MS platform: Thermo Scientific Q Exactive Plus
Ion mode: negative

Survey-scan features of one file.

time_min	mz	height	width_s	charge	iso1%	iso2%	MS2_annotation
0.65	289.9489	1.9e6	4	1	25	26
0.66	386.9389	1.2e7	3	-	-	-
0.66	388.9361	4.4e6	3	1	32	13
0.66	500.9192	3.9e6	3	-	-	-
0.66	502.9173	2.5e6	3	1	44	24
0.66	501.9204	2.5e6	3	-	-	-
0.66	472.9242	1.4e6	3	-	-	-
0.66	614.8992	1.0e6	3	-	-	-
0.66	616.8977	9.9e5	3	1	55	33
0.66	511.0900	9.6e5	3	3	61	-
0.67	158.9784	5.3e7	3	1	12	14
0.67	272.9587	4.2e7	3	1	29	26
0.67	387.9401	5.0e6	3	-	-	-
0.67	130.9835	4.6e6	3	1	1	12
0.67	114.9885	4.1e6	3	1	2	13
0.67	244.9638	1.6e6	3	1	28	32
0.67	174.9560	1.6e6	3	1	4	-
0.67	288.9363	1.6e6	3	1	11	13
0.68	373.0587	2.8e6	2	-	-	-
0.68	309.1666	1.2e6	4	1	12	-	C12H25N2O7-
0.70	259.0784	1.0e7	3	-	-	-
0.70	279.1560	4.9e6	3	1	12	-
0.70	469.2035	4.2e6	3	-	-	-	C18H33N2O12-
0.70	307.1510	3.9e6	2	1	11	-	C12H23N2O7-
0.70	277.1404	1.6e6	2	-	-	-
0.70	173.1295	1.2e6	3	1	8	-
0.71	145.0981	1.6e7	3	1	6	-
0.71	154.0622	1.5e7	4	1	6	-
0.71	213.0857	1.2e7	2	1	7	-
0.71	131.0825	2.6e6	3	-	-	-
0.71	199.0700	2.3e6	2	-	-	-
0.72	112.9855	4.6e7	2	-	-	-
0.72	96.9601	9.3e6	3	-	-	-
0.72	222.0497	5.4e6	3	-	-	-
0.72	226.9660	1.0e6	3	1	14	-
0.74	128.9595	1.9e7	3	-	-	-
0.74	248.9605	5.3e6	2	-	-	-
0.74	203.1039	2.2e6	4	-	-	-	C8H15N2O4-
0.75	321.1304	1.1e7	3	1	13	-	C12H21N2O8-
0.75	261.1094	2.2e6	3	-	-	-	C10H17N2O6-
